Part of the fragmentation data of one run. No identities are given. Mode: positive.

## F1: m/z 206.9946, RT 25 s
115.0344 : 16.1 | 123.9644 : 17.4 | 132.9537 : 13.3 | 146.9742 : 28.4 | 149.1340 : 16.1 | 158.9725 : 11.5 | 164.9790 : 28.4 | 175.9796 : 11.9 | 181.9910 : 11.9 | 206.9945 : 100.0

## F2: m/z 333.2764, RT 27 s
112.0294 : 12.2 | 121.1037 : 13.3 | 137.1269 : 27.1 | 149.1391 : 16.1 | 166.0249 : 13.7 | 176.0228 : 13.7 | 206.2068 : 13.7 | 237.0253 : 14.1 | 331.2646 : 93.3 | 333.2739 : 100.0

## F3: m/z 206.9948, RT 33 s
100.9729 : 10.0 | 111.1090 : 11.9 | 125.9854 : 10.4 | 142.9554 : 10.0 | 164.9862 : 40.8 | 174.9801 : 17.7 | 176.9865 : 18.1 | 180.9688 : 14.6 | 189.0463 : 9.6 | 206.9945 : 100.0

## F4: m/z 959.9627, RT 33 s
175.9835 : 73.5 | 387.1032 : 100.0 | 562.7074 : 65.3 | 575.6938 : 53.1 | 608.8426 : 49.0 | 624.5127 : 67.3 | 669.1557 : 55.1 | 756.7599 : 77.6 | 790.0146 : 47.0 | 916.4057 : 67.3

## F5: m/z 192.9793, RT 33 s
148.9920 : 26.3 | 150.9706 : 29.6 | 153.9821 : 16.8 | 156.9613 : 14.2 | 164.9845 : 40.9 | 165.0274 : 11.7 | 169.0449 : 13.5 | 171.9874 : 26.3 | 182.1212 : 13.5 | 192.9771 : 100.0

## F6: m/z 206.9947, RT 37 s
115.0334 : 6.1 | 116.9813 : 10.3 | 124.1223 : 5.8 | 125.9672 : 6.8 | 158.9717 : 8.4 | 164.9871 : 10.3 | 182.9575 : 10.3 | 200.0219 : 7.5 | 202.1495 : 7.2 | 206.9956 : 100.0

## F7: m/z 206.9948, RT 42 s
116.9636 : 18.2 | 119.9497 : 9.6 | 161.9716 : 11.3 | 175.9746 : 9.6 | 176.9838 : 14.1 | 179.1302 : 11.3 | 181.0307 : 9.6 | 182.9846 : 11.0 | 185.0260 : 10.3 | 206.9943 : 100.0

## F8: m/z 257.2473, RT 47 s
132.9563 : 27.4 | 135.1150 : 11.3 | 155.9748 : 53.8 | 173.9840 : 100.0 | 197.0011 : 20.2 | 206.9245 : 12.7 | 210.9923 : 16.8 | 215.9918 : 24.0 | 223.0449 : 17.5 | 257.2454 : 39.4

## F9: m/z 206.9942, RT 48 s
116.9633 : 8.0 | 125.9878 : 7.7 | 132.9753 : 8.2 | 149.0706 : 8.5 | 159.9428 : 9.0 | 164.9854 : 26.3 | 184.9856 : 7.2 | 192.9866 : 8.5 | 201.9347 : 9.3 | 206.9955 : 100.0

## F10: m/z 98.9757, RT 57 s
98.0953 : 6.2 | 98.9765 : 100.0 | 99.0637 : 5.7

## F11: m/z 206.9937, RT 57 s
115.0406 : 12.7 | 143.9929 : 9.9 | 146.9742 : 31.3 | 158.9806 : 13.4 | 164.9852 : 53.2 | 176.9794 : 12.0 | 178.9628 : 13.4 | 183.0240 : 9.2 | 188.1272 : 10.2 | 206.9944 : 100.0

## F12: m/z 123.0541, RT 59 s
122.0962 : 14.1 | 123.0530 : 100.0

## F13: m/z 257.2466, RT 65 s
131.1078 : 10.2 | 132.9607 : 12.1 | 155.9736 : 33.2 | 156.9735 : 15.6 | 158.0140 : 10.5 | 173.9850 : 100.0 | 209.9863 : 16.0 | 214.9848 : 29.7 | 215.9915 : 13.4 | 257.2466 : 27.5

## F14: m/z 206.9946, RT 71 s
115.0353 : 10.9 | 132.9601 : 11.9 | 144.9642 : 9.1 | 150.9707 : 15.5 | 163.0466 : 11.9 | 164.9838 : 21.6 | 176.9814 : 15.8 | 183.0206 : 14.9 | 195.9637 : 11.2 | 206.9941 : 100.0

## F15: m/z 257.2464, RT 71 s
98.9743 : 19.4 | 111.9829 : 23.5 | 132.9547 : 22.4 | 150.9701 : 32.8 | 155.9727 : 79.5 | 167.0207 : 14.2 | 173.9207 : 20.2 | 173.9851 : 100.0 | 196.9971 : 17.2 | 223.0422 : 16.8

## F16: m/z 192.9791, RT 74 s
116.9643 : 20.0 | 132.9528 : 18.4 | 135.0473 : 14.4 | 135.9441 : 8.1 | 150.9696 : 25.3 | 156.0779 : 12.8 | 164.9914 : 11.6 | 171.9903 : 14.7 | 174.9622 : 16.9 | 192.9799 : 100.0

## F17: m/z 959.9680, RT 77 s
198.9852 : 9.8 | 280.9340 : 15.9 | 356.1870 : 10.7 | 582.9254 : 11.7 | 605.4623 : 11.7 | 730.6727 : 12.2 | 842.9896 : 11.7 | 901.7097 : 11.2 | 939.4714 : 10.3 | 959.9536 : 100.0

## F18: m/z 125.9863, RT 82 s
84.9613 : 100.0 | 102.9656 : 7.7 | 102.9882 : 4.6 | 105.0199 : 9.8 | 125.9881 : 16.8

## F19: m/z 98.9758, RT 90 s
97.9700 : 6.3 | 98.9759 : 100.0 | 99.0228 : 8.2

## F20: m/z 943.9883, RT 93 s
388.2302 : 10.9 | 409.4041 : 11.9 | 570.9451 : 12.4 | 602.4642 : 10.9 | 613.2798 : 18.6 | 632.0996 : 14.3 | 727.4938 : 19.5 | 749.9339 : 17.1 | 782.3149 : 11.4 | 943.9929 : 100.0

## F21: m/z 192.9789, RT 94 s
116.9650 : 26.3 | 135.0459 : 73.6 | 140.0358 : 22.3 | 146.9305 : 18.2 | 153.9798 : 28.4 | 164.9820 : 92.6 | 165.9935 : 18.2 | 171.9779 : 18.9 | 182.1138 : 24.3 | 192.9771 : 100.0

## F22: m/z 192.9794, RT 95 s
134.9701 : 13.6 | 135.0433 : 35.3 | 141.0162 : 19.5 | 146.9780 : 12.7 | 148.9908 : 20.4 | 150.9672 : 44.8 | 164.9813 : 54.7 | 167.9738 : 20.8 | 171.9878 : 43.9 | 192.9807 : 100.0

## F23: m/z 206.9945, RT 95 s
125.9879 : 15.2 | 130.9991 : 28.4 | 135.1157 : 13.7 | 141.9713 : 14.2 | 149.0161 : 13.3 | 165.0112 : 17.5 | 178.0090 : 16.6 | 182.0313 : 16.1 | 187.9764 : 17.5 | 206.9940 : 100.0

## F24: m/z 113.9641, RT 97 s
97.9666 : 5.3 | 103.0112 : 16.3 | 113.9641 : 100.0

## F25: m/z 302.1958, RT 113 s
81.0710 : 6.0 | 102.0911 : 39.3 | 103.0933 : 7.6 | 121.0985 : 6.2 | 123.1188 : 9.5 | 184.1608 : 9.2 | 205.9888 : 8.8 | 223.8567 : 8.1 | 241.0775 : 6.2 | 302.1969 : 100.0

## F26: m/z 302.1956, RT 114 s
81.0700 : 13.2 | 102.0913 : 37.2 | 123.1186 : 31.4 | 124.0665 : 9.5 | 137.1267 : 10.3 | 194.9493 : 12.0 | 237.9338 : 13.2 | 259.0330 : 9.9 | 280.0481 : 12.0 | 302.1924 : 100.0

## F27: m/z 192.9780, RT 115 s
121.1011 : 13.1 | 132.0084 : 19.2 | 132.9586 : 11.8 | 148.9879 : 23.1 | 150.9712 : 37.5 | 164.9846 : 100.0 | 168.9411 : 14.4 | 169.9913 : 14.4 | 170.9406 : 16.2 | 192.9770 : 79.1

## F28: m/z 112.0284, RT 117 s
84.0165 : 13.3 | 88.0023 : 10.3 | 90.0164 : 14.6 | 95.0797 : 7.0 | 97.0082 : 16.8 | 97.0329 : 9.3 | 99.0186 : 9.8 | 106.0182 : 8.0 | 110.0186 : 9.3 | 112.0301 : 100.0

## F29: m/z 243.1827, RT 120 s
81.0713 : 8.1 | 84.0867 : 6.6 | 102.0912 : 16.9 | 123.1153 : 10.3 | 159.9436 : 12.7 | 197.0072 : 7.0 | 200.9777 : 6.8 | 210.1440 : 7.5 | 218.9817 : 6.6 | 243.1837 : 100.0

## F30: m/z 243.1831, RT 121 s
80.9502 : 4.2 | 81.0690 : 6.4 | 84.0825 : 3.6 | 102.0906 : 10.7 | 123.1186 : 9.1 | 126.0301 : 4.9 | 177.9548 : 5.4 | 180.8771 : 4.0 | 195.9713 : 8.8 | 243.1849 : 100.0

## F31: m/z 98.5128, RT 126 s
87.0032 : 100.0 | 90.9469 : 19.8 | 96.0100 : 60.4

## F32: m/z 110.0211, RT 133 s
87.0049 : 100.0 | 94.0303 : 9.1 | 95.0149 : 8.4 | 96.0108 : 87.0 | 99.0131 : 22.7 | 101.9389 : 3.6 | 105.0138 : 9.4

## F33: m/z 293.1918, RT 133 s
81.0708 : 16.3 | 128.1095 : 18.3 | 141.0525 : 16.3 | 145.0489 : 27.2 | 164.9791 : 20.3 | 193.1366 : 47.1 | 202.1099 : 70.3 | 233.0157 : 13.0 | 236.1127 : 12.2 | 293.1875 : 100.0

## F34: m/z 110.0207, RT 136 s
82.9981 : 6.2 | 86.0058 : 6.2 | 87.0052 : 100.0 | 96.0099 : 49.7 | 98.0139 : 5.6 | 99.0125 : 25.6 | 105.0132 : 7.3 | 108.0212 : 8.1

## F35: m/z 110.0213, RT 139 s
78.0004 : 18.7 | 86.0063 : 11.7 | 87.0058 : 100.0 | 88.0043 : 12.4 | 92.8982 : 16.6 | 95.9623 : 9.9 | 96.0103 : 32.2 | 98.9350 : 11.0 | 99.0159 : 46.7 | 105.0141 : 9.9

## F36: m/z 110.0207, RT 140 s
77.9998 : 21.2 | 82.9974 : 22.7 | 87.0038 : 100.0 | 88.9537 : 24.2 | 96.0090 : 88.6 | 99.0150 : 37.1

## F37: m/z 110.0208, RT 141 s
82.9971 : 14.1 | 86.0079 : 28.3 | 87.0047 : 100.0 | 96.0063 : 13.0 | 97.0118 : 15.8 | 99.0094 : 38.0 | 100.0094 : 16.8 | 100.9427 : 12.5 | 104.0187 : 14.1 | 107.0239 : 16.8

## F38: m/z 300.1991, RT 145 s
126.0290 : 8.5 | 143.0954 : 14.3 | 193.1412 : 47.5 | 194.1444 : 8.5 | 202.1058 : 11.4 | 203.1150 : 11.6 | 216.1197 : 23.4 | 239.2377 : 10.4 | 250.1538 : 24.7 | 300.1991 : 100.0

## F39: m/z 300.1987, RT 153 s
102.0739 : 8.7 | 102.0935 : 19.0 | 123.1184 : 26.7 | 128.1047 : 12.5 | 145.0481 : 12.9 | 159.0657 : 14.3 | 193.1382 : 45.0 | 202.1034 : 14.6 | 216.1219 : 16.4 | 300.1975 : 100.0

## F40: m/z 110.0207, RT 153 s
87.0058 : 100.0 | 96.0104 : 40.8 | 96.0275 : 10.7 | 99.0139 : 29.1 | 99.9522 : 6.8

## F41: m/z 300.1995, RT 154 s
102.0906 : 14.1 | 123.1162 : 7.4 | 129.1091 : 4.6 | 159.0703 : 5.3 | 193.1401 : 38.8 | 202.1048 : 9.8 | 216.1246 : 20.9 | 275.9925 : 5.2 | 280.0532 : 4.3 | 300.1971 : 100.0

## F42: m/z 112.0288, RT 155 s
81.0075 : 10.8 | 88.9548 : 8.2 | 89.9649 : 8.9 | 93.0193 : 14.5 | 97.0120 : 11.2 | 97.0233 : 13.8 | 98.0173 : 5.9 | 100.0103 : 11.2 | 112.0288 : 100.0

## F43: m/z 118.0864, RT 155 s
83.9849 : 5.6 | 94.0140 : 7.9 | 98.9887 : 5.9 | 118.0879 : 100.0

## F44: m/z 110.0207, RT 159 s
78.0008 : 23.8 | 87.0046 : 100.0 | 87.1135 : 24.6 | 91.0775 : 10.0 | 95.0129 : 20.8 | 96.0092 : 23.8 | 98.0160 : 25.4 | 99.9502 : 33.1

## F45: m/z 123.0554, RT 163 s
83.0521 : 6.9 | 90.9519 : 9.3 | 98.9894 : 9.0 | 113.9628 : 25.5 | 123.0537 : 100.0

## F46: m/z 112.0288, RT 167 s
82.9850 : 7.9 | 84.0148 : 7.0 | 84.9989 : 4.6 | 93.0041 : 5.5 | 93.0217 : 12.0 | 97.0121 : 7.2 | 98.0179 : 4.6 | 99.0203 : 17.3 | 109.0220 : 8.2 | 112.0280 : 100.0

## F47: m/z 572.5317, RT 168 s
217.0814 : 12.1 | 294.9264 : 12.1 | 384.8837 : 11.1 | 432.4290 : 10.5 | 455.2039 : 12.1 | 465.1665 : 11.4 | 484.1337 : 13.6 | 526.5029 : 100.0 | 527.0068 : 22.9 | 527.2211 : 14.3

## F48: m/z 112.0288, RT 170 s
84.0142 : 5.9 | 89.0138 : 4.9 | 93.0204 : 21.6 | 99.0213 : 12.5 | 100.8981 : 4.4 | 106.0137 : 8.7 | 107.0219 : 5.6 | 109.0358 : 6.8 | 110.0186 : 4.6 | 112.0284 : 100.0

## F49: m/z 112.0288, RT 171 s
75.0127 : 5.9 | 84.0175 : 5.3 | 93.0224 : 34.9 | 93.9827 : 5.7 | 98.0177 : 7.6 | 99.0211 : 24.0 | 103.0244 : 7.0 | 106.0150 : 11.8 | 109.0387 : 9.9 | 112.0284 : 100.0

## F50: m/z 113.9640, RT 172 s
90.9477 : 7.9 | 95.0169 : 13.3 | 100.0066 : 17.7 | 113.9626 : 100.0

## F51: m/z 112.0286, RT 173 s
75.0120 : 7.0 | 79.0233 : 14.4 | 89.0040 : 6.8 | 93.0196 : 12.7 | 98.0212 : 7.0 | 98.9471 : 7.6 | 99.0209 : 7.0 | 109.0314 : 7.0 | 110.0174 : 8.3 | 112.0285 : 100.0

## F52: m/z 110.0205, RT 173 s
78.0014 : 100.0 | 87.0058 : 82.7 | 89.0145 : 33.3 | 90.9889 : 48.0 | 95.0162 : 54.7 | 95.0347 : 49.3 | 96.0097 : 68.0 | 98.1338 : 38.7 | 99.0107 : 69.3 | 105.0150 : 40.0

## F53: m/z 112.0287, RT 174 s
75.0095 : 16.7 | 84.0168 : 19.6 | 88.9504 : 5.7 | 97.0284 : 6.4 | 99.0174 : 22.9 | 100.0292 : 7.5 | 101.0289 : 5.3 | 103.0262 : 6.4 | 109.0207 : 12.7 | 112.0294 : 100.0

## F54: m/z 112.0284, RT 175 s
77.9998 : 8.6 | 79.0223 : 10.5 | 81.0120 : 10.7 | 93.0198 : 22.0 | 97.0129 : 9.2 | 99.0216 : 28.5 | 109.0124 : 13.6 | 109.0398 : 9.4 | 110.0224 : 11.0 | 112.0297 : 100.0

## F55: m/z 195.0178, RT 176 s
112.9908 : 41.5 | 120.9980 : 46.2 | 132.9580 : 35.4 | 135.0437 : 100.0 | 155.0575 : 70.8 | 155.9746 : 56.9 | 156.0640 : 56.9 | 171.9940 : 50.8 | 173.9803 : 81.5 | 179.1280 : 47.7

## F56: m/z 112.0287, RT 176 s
84.0161 : 7.7 | 88.0076 : 9.7 | 90.0152 : 15.4 | 90.9469 : 11.5 | 93.0216 : 19.5 | 96.0098 : 7.5 | 97.0130 : 7.7 | 101.0124 : 6.8 | 102.0228 : 8.4 | 112.0286 : 100.0

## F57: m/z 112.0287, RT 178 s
75.0114 : 13.9 | 84.9939 : 6.6 | 88.0256 : 6.6 | 89.0137 : 7.1 | 93.0217 : 26.5 | 97.0131 : 6.3 | 97.0274 : 6.6 | 98.0200 : 9.1 | 109.0147 : 12.6 | 112.0300 : 100.0

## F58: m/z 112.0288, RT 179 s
75.0110 : 6.1 | 88.0237 : 5.9 | 90.9454 : 3.4 | 93.0233 : 5.3 | 98.0225 : 11.6 | 99.0243 : 8.2 | 100.0148 : 6.3 | 101.0106 : 4.8 | 106.0170 : 4.6 | 112.0289 : 100.0

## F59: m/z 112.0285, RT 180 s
84.0161 : 12.0 | 88.0201 : 7.3 | 88.9509 : 6.1 | 90.0189 : 18.8 | 93.0211 : 21.0 | 98.0208 : 17.1 | 98.9780 : 10.5 | 99.0038 : 9.0 | 106.0309 : 10.5 | 112.0300 : 100.0

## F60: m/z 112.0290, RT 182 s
93.0200 : 41.5 | 97.0099 : 7.6 | 97.0236 : 9.0 | 97.9977 : 9.3 | 100.9446 : 8.7 | 106.0180 : 9.6 | 109.0299 : 10.1 | 110.0180 : 9.6 | 110.0415 : 12.0 | 112.0300 : 100.0

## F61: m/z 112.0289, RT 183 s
75.0119 : 12.9 | 84.0173 : 12.7 | 84.0815 : 6.0 | 88.0236 : 12.7 | 90.0199 : 6.9 | 93.0204 : 21.3 | 97.0320 : 10.2 | 103.0239 : 6.9 | 110.0109 : 7.9 | 112.0288 : 100.0

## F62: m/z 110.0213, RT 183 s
78.0002 : 11.1 | 82.9970 : 12.1 | 87.0060 : 100.0 | 95.0142 : 11.1 | 96.0102 : 33.0 | 98.9762 : 7.1 | 99.0137 : 29.6 | 99.0837 : 4.7

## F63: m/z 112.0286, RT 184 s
75.0116 : 7.8 | 84.0194 : 10.3 | 88.0057 : 7.8 | 90.0152 : 7.8 | 93.0223 : 12.6 | 99.0222 : 14.7 | 103.0229 : 14.3 | 109.0199 : 13.9 | 109.0325 : 11.3 | 112.0290 : 100.0

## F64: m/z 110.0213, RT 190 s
78.0020 : 40.0 | 87.0065 : 80.0 | 96.0094 : 85.4 | 97.0100 : 26.7 | 99.0115 : 100.0 | 106.0154 : 41.3 | 110.0179 : 44.0

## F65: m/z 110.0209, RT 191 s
87.0053 : 100.0 | 96.0085 : 66.7 | 96.9555 : 18.2 | 98.0119 : 19.3

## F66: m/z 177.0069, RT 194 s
98.9762 : 28.2 | 102.9887 : 22.6 | 139.1139 : 26.6 | 149.0064 : 29.8 | 154.9390 : 17.7 | 154.9645 : 26.6 | 161.0511 : 18.5 | 165.0605 : 21.8 | 167.0177 : 37.1 | 177.0074 : 100.0

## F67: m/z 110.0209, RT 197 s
81.0238 : 25.2 | 87.0045 : 100.0 | 92.9013 : 16.0 | 93.0231 : 19.3 | 96.0067 : 18.5 | 98.0183 : 22.7 | 99.0145 : 28.6 | 100.0116 : 19.3 | 105.0138 : 31.9 | 106.0131 : 26.9

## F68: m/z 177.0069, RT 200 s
86.9752 : 22.9 | 91.0518 : 16.6 | 108.9463 : 18.5 | 119.0516 : 43.9 | 131.0023 : 15.9 | 147.9918 : 19.1 | 149.0094 : 15.9 | 150.0162 : 18.5 | 167.0273 : 40.8 | 177.0080 : 100.0

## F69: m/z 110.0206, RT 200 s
77.9988 : 31.2 | 87.0056 : 100.0 | 88.0037 : 5.9 | 96.0087 : 41.5 | 97.0071 : 12.7 | 99.0122 : 21.0 | 101.9512 : 13.2 | 103.0208 : 10.7

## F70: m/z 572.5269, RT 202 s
98.9767 : 9.0 | 149.0123 : 8.5 | 213.1506 : 8.5 | 368.0801 : 8.5 | 457.9294 : 8.7 | 526.5031 : 100.0 | 527.0057 : 14.0 | 527.5073 : 12.2 | 528.9962 : 8.2 | 542.5365 : 11.9

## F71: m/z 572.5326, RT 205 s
168.0241 : 12.3 | 177.1032 : 14.3 | 247.8143 : 12.6 | 256.9736 : 13.3 | 338.1005 : 13.6 | 480.9894 : 11.6 | 526.5086 : 100.0 | 526.9966 : 25.6 | 531.5056 : 17.3 | 540.5169 : 14.0

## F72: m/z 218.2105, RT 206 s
127.0585 : 10.1 | 149.0115 : 23.2 | 169.9442 : 8.1 | 172.0325 : 8.8 | 177.0107 : 8.1 | 193.9960 : 11.5 | 195.0172 : 19.2 | 195.0536 : 9.1 | 203.1366 : 11.1 | 218.2079 : 100.0

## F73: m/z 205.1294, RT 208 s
83.0878 : 6.3 | 121.9482 : 6.7 | 158.0091 : 6.3 | 163.0483 : 7.2 | 163.1135 : 5.8 | 169.0787 : 6.7 | 181.0231 : 6.3 | 183.0252 : 10.6 | 198.9955 : 6.5 | 205.1283 : 100.0

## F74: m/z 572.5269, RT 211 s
130.9996 : 17.5 | 149.0058 : 16.5 | 319.0215 : 10.5 | 386.4751 : 10.9 | 462.5586 : 13.0 | 523.2892 : 11.9 | 526.5046 : 100.0 | 527.0013 : 23.5 | 527.5101 : 10.9 | 543.5037 : 10.9

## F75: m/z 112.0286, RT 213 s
78.9123 : 5.5 | 81.0031 : 6.4 | 88.0267 : 13.6 | 93.0217 : 20.4 | 97.0287 : 9.9 | 99.0208 : 21.1 | 101.0082 : 7.0 | 106.0124 : 11.6 | 107.0220 : 5.5 | 112.0289 : 100.0

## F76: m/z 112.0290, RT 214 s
81.9661 : 7.4 | 88.0292 : 6.5 | 90.0171 : 13.3 | 93.0219 : 20.3 | 97.0102 : 6.5 | 100.9439 : 5.7 | 102.9489 : 6.3 | 107.0266 : 7.4 | 109.0204 : 12.1 | 112.0291 : 100.0

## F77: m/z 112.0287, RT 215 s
83.0639 : 11.8 | 84.0180 : 25.0 | 90.9508 : 8.6 | 93.0214 : 44.3 | 97.0108 : 22.5 | 98.9768 : 8.6 | 99.0232 : 11.8 | 109.0189 : 11.8 | 112.0280 : 100.0

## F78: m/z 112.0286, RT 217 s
81.0108 : 5.3 | 84.0165 : 4.9 | 88.0235 : 5.5 | 93.0202 : 22.2 | 94.0217 : 5.1 | 97.0110 : 5.3 | 99.0204 : 14.6 | 107.0264 : 6.8 | 109.0205 : 11.0 | 112.0286 : 100.0

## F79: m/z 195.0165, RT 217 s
109.9896 : 23.3 | 123.0271 : 22.5 | 130.9978 : 45.0 | 135.0430 : 63.3 | 149.0131 : 25.0 | 153.9819 : 30.0 | 155.9737 : 100.0 | 166.9705 : 26.6 | 169.0160 : 27.5 | 173.9892 : 50.8

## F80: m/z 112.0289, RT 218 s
82.9792 : 7.8 | 90.0157 : 10.2 | 93.0195 : 36.7 | 97.0247 : 24.1 | 99.0154 : 13.9 | 100.9436 : 5.1 | 106.0148 : 16.3 | 109.0197 : 6.8 | 110.0306 : 11.9 | 112.0284 : 100.0

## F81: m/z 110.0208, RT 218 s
78.0005 : 90.9 | 87.0035 : 100.0 | 88.0045 : 30.3 | 92.9632 : 28.3 | 96.0103 : 85.8 | 105.0149 : 24.2 | 110.0194 : 66.7

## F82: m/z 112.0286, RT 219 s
75.0104 : 12.5 | 79.0209 : 11.0 | 88.0191 : 5.0 | 90.0100 : 13.2 | 93.0206 : 65.5 | 97.0112 : 9.6 | 97.0300 : 12.8 | 99.0217 : 43.4 | 112.0284 : 100.0

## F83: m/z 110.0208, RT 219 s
77.9990 : 100.0 | 87.0055 : 32.7 | 96.0120 : 83.6 | 98.0083 : 50.9 | 99.0136 : 98.2 | 105.0136 : 43.6

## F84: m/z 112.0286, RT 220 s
84.0173 : 9.6 | 87.0068 : 8.3 | 88.9555 : 3.9 | 89.0117 : 8.3 | 90.0165 : 27.8 | 93.0216 : 35.6 | 97.0217 : 7.2 | 98.0181 : 6.1 | 99.0211 : 24.1 | 112.0283 : 100.0

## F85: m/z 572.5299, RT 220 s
149.0137 : 16.6 | 315.9308 : 12.5 | 358.2066 : 10.0 | 436.2297 : 10.3 | 458.9438 : 11.2 | 465.1270 : 11.6 | 483.0572 : 10.6 | 526.3879 : 10.0 | 526.5027 : 100.0 | 527.0056 : 15.0

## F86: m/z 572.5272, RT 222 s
149.0109 : 15.6 | 188.1287 : 11.8 | 272.9758 : 9.6 | 312.9599 : 8.9 | 354.0790 : 11.2 | 406.9418 : 8.9 | 432.1451 : 10.9 | 497.9618 : 10.5 | 526.5091 : 100.0 | 527.0042 : 30.7

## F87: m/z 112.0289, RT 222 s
75.0106 : 11.1 | 80.0013 : 8.1 | 84.0817 : 5.9 | 90.0148 : 7.0 | 93.0225 : 24.2 | 97.0120 : 10.9 | 97.0302 : 10.6 | 99.0245 : 21.4 | 109.0269 : 19.2 | 112.0287 : 100.0

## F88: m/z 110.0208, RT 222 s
78.0027 : 87.2 | 87.0044 : 61.5 | 96.0107 : 100.0 | 99.0128 : 83.3 | 99.9492 : 25.6

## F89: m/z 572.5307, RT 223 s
131.0047 : 12.3 | 285.0802 : 7.3 | 316.9803 : 8.4 | 395.4834 : 13.9 | 508.5960 : 7.8 | 526.5110 : 100.0 | 526.9977 : 16.4 | 528.5126 : 10.0 | 535.5266 : 7.8 | 538.2422 : 7.8

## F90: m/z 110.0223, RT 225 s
77.9987 : 12.7 | 87.0040 : 100.0 | 89.0088 : 21.5 | 95.0129 : 21.5 | 96.0111 : 30.2 | 99.0128 : 17.1 | 101.8858 : 13.7 | 110.0205 : 12.7

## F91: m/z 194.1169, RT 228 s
85.0953 : 37.0 | 112.9891 : 37.0 | 128.9944 : 35.6 | 135.0464 : 79.5 | 141.9842 : 31.5 | 148.0305 : 43.8 | 149.0147 : 35.6 | 164.9805 : 31.5 | 170.9456 : 100.0 | 186.0750 : 37.0

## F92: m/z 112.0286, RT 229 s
75.0109 : 13.4 | 84.0164 : 26.2 | 88.0060 : 13.4 | 93.0199 : 37.1 | 99.0038 : 9.8 | 99.0219 : 39.7 | 100.0347 : 15.7 | 108.9612 : 5.9 | 109.0293 : 12.1 | 112.0307 : 100.0

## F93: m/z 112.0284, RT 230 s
88.0276 : 12.4 | 93.0229 : 21.1 | 98.9751 : 4.5 | 99.0208 : 20.8 | 109.0204 : 5.7 | 110.0129 : 4.7 | 112.0283 : 100.0

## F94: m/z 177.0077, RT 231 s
98.9769 : 41.8 | 131.0048 : 27.5 | 142.0230 : 24.5 | 149.0109 : 100.0 | 153.0047 : 26.5 | 157.0031 : 25.5 | 162.0980 : 22.4 | 167.0205 : 77.5 | 174.0152 : 28.6 | 177.0064 : 92.9

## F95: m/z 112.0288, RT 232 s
81.0150 : 7.1 | 84.0178 : 32.2 | 88.0130 : 4.9 | 90.9482 : 5.9 | 93.0211 : 12.7 | 97.0289 : 5.1 | 98.0182 : 7.3 | 99.0215 : 15.5 | 110.0303 : 6.3 | 112.0296 : 100.0

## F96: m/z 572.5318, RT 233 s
149.0108 : 47.2 | 151.0085 : 11.9 | 192.1084 : 13.6 | 224.9428 : 17.0 | 337.9341 : 12.8 | 367.0193 : 15.3 | 482.2046 : 12.3 | 524.0558 : 13.6 | 526.5064 : 100.0 | 547.0345 : 15.7

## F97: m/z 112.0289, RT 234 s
81.0091 : 7.7 | 84.0145 : 15.4 | 88.0043 : 7.2 | 93.0211 : 23.9 | 98.0173 : 12.6 | 98.9754 : 10.3 | 99.0193 : 36.3 | 107.0255 : 8.2 | 109.0205 : 8.0 | 112.0294 : 100.0

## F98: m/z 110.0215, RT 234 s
79.0551 : 25.8 | 87.0050 : 100.0 | 88.0176 : 19.4 | 96.0115 : 79.8 | 99.0134 : 31.4

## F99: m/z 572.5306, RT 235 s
149.0125 : 13.1 | 167.0127 : 8.5 | 173.0955 : 7.9 | 269.0130 : 8.7 | 308.1621 : 9.0 | 477.2133 : 8.5 | 482.5050 : 8.2 | 526.5083 : 100.0 | 527.0135 : 33.6 | 531.5187 : 8.2

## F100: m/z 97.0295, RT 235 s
87.0040 : 100.0

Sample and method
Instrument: maXis
Run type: blank
Method: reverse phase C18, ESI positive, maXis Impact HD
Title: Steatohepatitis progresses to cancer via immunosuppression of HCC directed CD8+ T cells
